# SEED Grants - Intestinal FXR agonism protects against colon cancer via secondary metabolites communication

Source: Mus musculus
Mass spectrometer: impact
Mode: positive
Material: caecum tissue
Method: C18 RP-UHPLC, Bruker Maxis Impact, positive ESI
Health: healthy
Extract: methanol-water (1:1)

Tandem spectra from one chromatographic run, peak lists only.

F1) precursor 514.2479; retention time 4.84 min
    225.1142  100
    183.1035  23
    226.1176  15
    224.1073  8
    184.0870  7

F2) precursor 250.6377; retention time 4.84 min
    197.1197  100
    198.1223  19
    211.1364  16
    98.0570  14
    196.1153  13
    214.1226  9
    212.1405  8
    182.0964  6
    183.1041  6
    166.0769  5
    177.0862  5
    106.0716  5

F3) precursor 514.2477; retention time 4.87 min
    225.1142  100
    184.0879  16
    183.1042  16
    226.1177  15
    224.1101  5

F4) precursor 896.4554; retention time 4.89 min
    564.1486  100
    217.1186  77
    136.0766  68
    864.4116  56
    625.2974  50
    763.3617  44
    565.1530  43
    625.7972  34
    681.8386  31
    682.3394  28
    547.2863  28
    676.3298  23
    865.4125  23
    460.2538  22

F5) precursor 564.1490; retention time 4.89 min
    564.1483  100
    505.1350  57
    506.1383  18
    562.1516  5
    446.1214  4
    507.1412  3
    503.1401  3

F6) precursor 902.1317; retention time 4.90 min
    136.0764  100
    217.1208  84
    864.4119  83
    201.1244  69
    564.1489  61
    763.3670  56
    625.2957  55
    681.8375  55
    547.2808  47
    344.1476  38
    256.1273  36
    865.4157  34
    682.3440  31
    626.3028  30

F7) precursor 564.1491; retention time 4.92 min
    564.1487  100
    505.1353  61
    506.1381  21
    446.1212  5
    562.1553  4
    503.1386  4
    507.1396  3

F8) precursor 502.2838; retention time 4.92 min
    197.1190  100
    211.1351  82
    502.2837  58
    211.0995  15
    198.1227  14
    212.1377  14
    196.1124  11
    487.2595  4

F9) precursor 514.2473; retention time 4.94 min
    225.1146  100
    184.0879  22
    226.1169  13
    224.1067  5

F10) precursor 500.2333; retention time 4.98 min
    211.1346  100
    197.1192  52
    212.1379  13
    211.0996  12
    196.1123  8
    198.1225  5
    210.1283  4

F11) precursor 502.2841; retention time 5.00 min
    211.1352  100
    197.1190  72
    502.2836  35
    212.1384  19
    198.1227  12
    196.1130  10
    210.1289  4

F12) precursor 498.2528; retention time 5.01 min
    211.1348  100
    197.1193  21
    212.1383  12
    210.1284  5

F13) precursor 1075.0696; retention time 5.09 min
    244.1294  100
    186.0782  29
    203.1247  28
    242.1497  28
    201.1221  27
    138.0543  27
    129.1013  20
    86.0948  19
    212.0908  19
    339.1394  19
    245.1307  19
    136.0762  19
    171.1136  16
    104.0526  15

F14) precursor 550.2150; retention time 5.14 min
    277.0761  100
    196.1106  49
    195.1044  37
    278.0783  13
    197.1150  6
    279.0715  6
    276.0685  5
    211.1334  4

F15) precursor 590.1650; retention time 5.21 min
    590.1646  100
    531.1513  53
    532.1538  17
    588.1689  6
    472.1359  4
    529.1575  4
    533.1548  3

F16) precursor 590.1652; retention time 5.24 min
    590.1646  100
    531.1514  54
    532.1541  19
    588.1710  5
    472.1375  4
    533.1550  3
    529.1547  3

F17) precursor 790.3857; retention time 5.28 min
    387.1832  100
    105.0713  99
    121.0660  59
    267.1240  50
    409.1657  46
    147.0661  28
    388.1851  23
    410.1688  14
    129.0568  13
    106.0745  8
    268.1295  6
    401.2267  5
    122.0688  5

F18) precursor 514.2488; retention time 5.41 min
    225.1143  100
    183.1032  28
    226.1153  11
    184.0880  7
    224.1081  7

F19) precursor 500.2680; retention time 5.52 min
    211.1344  100
    197.1192  65
    500.2668  64
    212.1405  32
    374.1994  23
    198.1232  12
    210.1273  9
    402.1928  8
    375.2054  7
    387.1706  7
    497.3275  6
    196.1122  5
    213.1434  4
    177.0750  4

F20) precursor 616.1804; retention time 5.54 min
    616.1805  100
    557.1669  42
    558.1708  15
    614.1849  7
    498.1535  3
    559.1738  3
    555.1722  2

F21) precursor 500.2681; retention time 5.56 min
    211.1357  100
    197.1190  61
    212.1397  39
    500.2689  34
    227.0954  22
    497.3209  21
    137.0595  19
    163.0728  16
    149.0955  15
    374.2120  13
    225.1126  12
    208.0757  12
    372.1922  11
    227.1469  11

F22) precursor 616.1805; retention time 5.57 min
    616.1801  100
    557.1671  48
    558.1698  16
    614.1841  6
    559.1712  3
    498.1528  3
    555.1711  3

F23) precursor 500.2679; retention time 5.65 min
    227.1297  100
    212.1062  30
    500.2682  18
    228.1338  14
    226.1234  6
    274.1447  5

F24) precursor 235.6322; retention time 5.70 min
    183.1031  100
    197.1197  40
    184.1067  20
    182.0956  14
    181.0898  8
    163.0626  7
    198.1236  7
    146.0606  5
    166.0776  5
    196.1122  4

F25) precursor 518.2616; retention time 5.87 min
    197.1184  100
    211.1340  14
    516.3413  12
    198.1239  11
    196.1118  10
    183.1051  5
    515.3760  4

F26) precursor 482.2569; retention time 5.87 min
    197.1194  100
    211.1337  58
    482.2582  48
    210.1262  12
    212.1354  11
    369.1980  8
    198.1218  8
    149.0975  7
    405.3148  6
    257.1839  6
    187.1161  6
    230.0799  6
    466.3550  6
    197.0916  6

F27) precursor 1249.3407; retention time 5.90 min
    187.1076  100
    316.1552  32
    335.2159  24
    188.1112  20
    120.0818  17
    298.1381  15
    159.0918  15
    456.3696  15
    129.1053  14
    714.4058  13
    455.1745  13
    126.0562  13
    217.0831  12
    357.2064  12

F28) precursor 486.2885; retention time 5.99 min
    197.1192  100
    211.1344  49
    486.2884  39
    198.1222  13
    196.1126  10
    212.1403  9
    210.1276  5

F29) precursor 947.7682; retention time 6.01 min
    187.1083  100
    129.1029  33
    298.1424  18
    188.1120  14
    136.0770  14
    209.0907  13
    499.2841  11
    316.1551  6
    717.4000  5
    357.1722  5
    500.2912  5
    544.2814  5
    181.0975  5
    711.3768  4

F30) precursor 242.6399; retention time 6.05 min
    197.1192  100
    198.1219  11
    211.1346  10
    196.1125  9
    212.1419  5

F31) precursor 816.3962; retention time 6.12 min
    816.3901  100
    377.0363  82
    359.0248  46
    359.2219  32
    315.0333  21
    695.3852  15
    361.0341  12
    483.3420  11
    378.0358  8
    440.3596  8
    482.2923  8
    257.0295  8
    203.1813  5
    183.1055  5

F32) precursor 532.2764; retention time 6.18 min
    211.1348  100
    197.1191  31
    212.1381  13
    440.2827  11
    210.1283  7
    198.1221  4

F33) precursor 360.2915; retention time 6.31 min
    360.2932  100
    91.0556  10
    129.0687  9
    130.0658  7
    137.0594  7
    259.2159  6
    155.0879  6
    262.2563  6
    134.1017  5
    147.1214  5
    258.9684  5
    99.0764  5
    113.0971  5
    168.9981  5

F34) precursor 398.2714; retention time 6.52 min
    296.2973  100
    398.2713  34
    334.2731  23
    297.2990  21
    290.2457  11
    95.0886  7
    201.0186  7
    257.2291  7
    335.2802  7
    133.1001  6
    175.1482  6
    335.1932  6
    131.0856  5
    383.2509  5

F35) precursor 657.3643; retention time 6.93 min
    207.0047  100
    173.0209  61
    109.0299  59
    243.0277  52
    155.0110  43
    281.0446  43
    98.9848  41
    317.0653  29
    183.0023  27
    225.0141  26
    171.0058  18
    299.0494  12
    343.2195  11
    375.2493  11

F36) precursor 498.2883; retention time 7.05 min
    211.1347  100
    197.1190  49
    498.2881  32
    212.1385  16
    198.1222  7

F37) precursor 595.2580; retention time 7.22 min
    551.2670  100
    552.2707  36
    321.2421  32
    321.2052  26
    223.1326  8
    322.2475  8
    553.2773  7
    322.2190  6
    423.1192  6
    522.2283  5
    257.0523  5
    183.1152  5
    523.2420  5
    291.2115  5

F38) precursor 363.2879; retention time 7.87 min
    140.9860  100
    167.0009  87
    174.9898  71
    153.9920  70
    185.0095  66
    157.0155  66
    158.9958  60
    189.0063  60
    142.9810  58
    131.0005  56
    170.9950  56
    168.9946  53
    155.0002  52
    176.9889  50

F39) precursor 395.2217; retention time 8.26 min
    174.9901  100
    189.0062  94
    170.9959  40
    148.9616  36
    116.9726  28
    185.0103  28
    177.0030  27
    173.0095  25
    176.9875  24
    367.1983  21
    203.0213  21
    199.0255  21
    191.0212  18
    158.9964  17

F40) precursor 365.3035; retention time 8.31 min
    365.3045  100
    189.0117  16
    140.0712  13
    185.0111  12
    157.0170  11
    131.0008  10
    225.0214  9
    165.0221  8
    187.0071  8
    140.9973  8
    166.9986  8
    179.0168  8
    124.0813  7
    225.0442  7

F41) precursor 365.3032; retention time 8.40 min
    140.0712  100
    128.0706  36
    240.2702  24
    350.3064  21
    290.2848  11
    112.0762  8
    110.0605  7
    122.0625  7
    340.3207  4
    94.0682  4

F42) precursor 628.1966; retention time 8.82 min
    355.0699  100
    299.0648  73
    223.0653  56
    225.0440  38
    359.0304  37
    285.0111  32
    356.0706  30
    300.0653  22
    357.0686  19
    303.0205  18
    373.0849  16
    360.0324  15
    226.0478  13
    167.0559  12

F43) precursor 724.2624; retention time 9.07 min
    683.2367  100
    685.2346  37
    684.2380  32
    686.2388  7
    101.0715  5
    667.2054  4

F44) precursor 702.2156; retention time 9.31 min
    355.0700  100
    299.0627  59
    359.0303  43
    223.0631  37
    285.0101  26
    356.0695  26
    225.0425  20
    341.0201  19
    167.0572  18
    371.1022  17
    429.0868  16
    361.0288  16
    360.0323  16
    297.0807  15

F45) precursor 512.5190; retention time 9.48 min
    512.5200  100
    142.9391  22
    168.1038  2
    373.1673  2
    282.9050  1
    237.8938  1
    197.0884  1
    433.7585  1
    223.1010  1
    492.4555  1
    166.9187  1
    136.0531  1
    217.0805  1
    289.1893  1

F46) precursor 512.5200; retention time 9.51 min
    512.5201  100
    142.9387  17
    123.1162  2
    169.0527  2
    160.0756  1
    139.0602  1
    386.2392  1
    284.8185  1
    106.0233  1
    269.8630  1
    343.0930  1
    234.9063  1
    250.2345  1
    211.1296  1

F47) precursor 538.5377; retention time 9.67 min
    538.5370  100
    282.2780  11
    252.2693  4
    454.7221  3
    301.2916  3
    524.5046  3
    133.9915  3
    506.4863  3
    95.0880  3
    264.2744  2
    281.2957  2
    536.3098  2
    283.2812  2
    189.1684  2

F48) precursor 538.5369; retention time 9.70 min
    538.5345  100
    282.2812  14
    252.2691  6
    299.0676  5
    300.2859  5
    111.1168  5
    197.0604  4
    160.0339  4
    200.9236  4
    344.1412  4
    431.2767  4
    281.3000  4
    373.0798  4
    185.8921  4

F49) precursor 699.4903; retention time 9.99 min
    699.4883  100
    669.4799  72
    471.3471  41
    670.4766  26
    427.2546  23
    497.3621  15
    579.5166  13
    472.3414  12
    613.4604  11
    286.2145  11
    457.2708  10
    697.4194  10
    355.0714  10
    671.4863  9

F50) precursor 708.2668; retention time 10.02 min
    667.2419  100
    669.2352  64
    668.2450  43
    685.2515  21
    670.2357  19
    651.2040  17
    687.2479  10
    333.0633  7
    672.2313  7
    653.2104  7
    668.7369  6
    177.1144  6
    671.2189  6
    471.3483  5

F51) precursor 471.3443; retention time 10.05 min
    471.3460  100
    104.9923  39
    119.0068  25
    411.3220  12
    175.0317  7
    427.3126  7
    123.0025  6
    397.3350  6
    146.9617  6
    133.1041  6
    133.9736  6
    468.3740  5
    469.3969  5

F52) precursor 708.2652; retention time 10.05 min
    667.2347  100
    669.2330  67
    668.2395  59
    670.2444  33
    685.2574  25
    651.2059  25
    433.1192  18
    471.3449  17
    317.0320  14
    333.0668  13
    671.2385  12
    687.2445  12
    335.0596  10
    653.2087  10

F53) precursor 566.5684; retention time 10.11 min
    566.5687  100
    264.2684  21
    265.2687  12
    282.2780  9
    300.2913  7
    310.3111  5
    564.5600  5
    266.2844  3
    299.3085  3
    564.1241  3
    187.1501  3
    216.9337  2
    252.2722  2
    303.9447  2

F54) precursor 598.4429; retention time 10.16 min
    598.4453  100
    356.2169  69
    357.2205  8
    596.4754  8
    169.9845  6
    195.0723  6
    368.2651  6
    596.6401  6
    119.9588  6
    196.8670  5
    220.0282  5
    266.2859  5
    283.2588  5
    518.9953  5

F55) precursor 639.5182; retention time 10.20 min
    639.5214  100
    496.3290  8
    309.2449  7
    353.2594  7
    197.1181  7
    154.1297  6
    421.2342  6
    175.1324  6
    237.1088  6
    578.5521  6
    469.3806  6
    161.0329  6
    345.2372  5
    325.2083  5

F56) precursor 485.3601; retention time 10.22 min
    133.0242  100
    485.3584  74
    397.3015  22
    151.0380  8
    135.9754  6
    231.1416  6
    130.0874  6
    190.8977  5
    451.2528  5
    146.0947  5
    150.0859  5
    198.0126  5
    289.0282  5
    398.3014  5

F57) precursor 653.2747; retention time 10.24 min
    485.3577  100
    119.0085  34
    486.3611  27
    592.5281  19
    593.5240  11
    487.3658  5
    411.3182  5

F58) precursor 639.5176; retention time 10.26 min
    639.5189  100
    353.2664  12
    339.2550  9
    190.0862  3
    247.1977  3
    578.0308  3
    325.1661  2
    275.1562  2
    485.3535  2
    489.0455  2
    215.1070  2
    181.0386  2
    234.1632  2
    597.2764  2

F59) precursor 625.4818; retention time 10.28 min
    622.0324  100
    625.4832  49
    623.0336  49
    540.0078  18
    393.9673  7
    541.0073  7
    477.9873  6
    558.0207  5
    478.9969  5
    415.9742  4
    413.9772  4

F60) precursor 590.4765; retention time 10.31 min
    590.4763  100
    348.2535  13
    571.4869  3
    149.1277  3
    223.1838  3
    531.1591  3
    577.4269  3
    361.0557  3
    129.0697  2
    187.1492  2
    366.2603  2
    224.0039  2

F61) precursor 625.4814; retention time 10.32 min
    622.0303  100
    623.0342  43
    540.0109  15
    477.9948  7
    625.4792  6

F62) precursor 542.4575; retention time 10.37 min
    542.4568  100
    540.5547  19
    110.0655  3
    215.1777  3
    525.4589  3
    135.1138  3
    145.0982  3
    204.1237  3
    107.0855  3
    105.0719  3
    240.0351  3
    508.4182  3
    142.9400  3
    342.7759  2

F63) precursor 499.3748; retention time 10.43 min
    499.3746  100
    133.0238  90
    411.3188  21
    134.0254  10
    151.0359  8
    237.1137  6
    133.0612  4

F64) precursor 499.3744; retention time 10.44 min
    499.3732  100
    133.0240  97
    411.3196  10
    151.0348  5
    133.0540  4

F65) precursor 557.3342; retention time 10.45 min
    499.3757  100
    133.0238  26
    500.3784  19
    411.3203  13
    501.3677  5

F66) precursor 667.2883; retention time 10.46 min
    499.3737  100
    133.0229  35
    500.3775  16
    216.9226  6
    665.4981  5
    411.3236  5
    600.3043  5
    599.2875  4
    284.8290  4
    176.0704  4

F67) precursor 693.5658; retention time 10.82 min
    693.5657  100
    353.2666  9
    363.2897  2
    300.8342  1
    389.2592  1
    357.1481  1
    475.2010  1
    542.1448  1
    310.2741  1
    330.9967  1
    437.3447  1
    189.0849  1
    381.3025  1
    233.2266  1

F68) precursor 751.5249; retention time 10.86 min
    693.5674  100
    694.5710  35
    695.5695  12
    353.2639  7
    583.0137  6
    613.4436  6
    80.9491  5
    495.2701  5
    693.4171  5
    565.4403  4
    156.9148  4
    527.3922  4

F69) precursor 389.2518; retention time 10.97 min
    389.2539  100
    387.2361  31
    387.2732  14
    149.0260  6
    334.2329  6
    330.1051  5
    289.1239  5
    265.9402  5

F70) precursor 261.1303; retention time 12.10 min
    261.1298  100
    119.0888  10
    189.0873  9
    202.1146  7
    133.0660  7
    135.0785  6
    201.1244  6
    83.0626  6
    161.0996  5
    179.1022  5
    215.1410  5
    137.0586  5
    175.0861  5
    147.0797  5

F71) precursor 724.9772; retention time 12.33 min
    701.9630  100
    703.9609  42
    683.9503  20
    711.9632  14
    582.0120  11
    681.9614  10
    702.9684  10
    685.9496  8
    602.0254  7
    712.9504  7
    684.9465  6
    713.9551  6
    724.9751  6

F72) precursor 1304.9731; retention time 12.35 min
    701.9612  100
    703.9594  38
    1304.9734  21
    683.9523  19
    702.9643  13
    711.9595  9
    685.9452  5
    704.9623  4
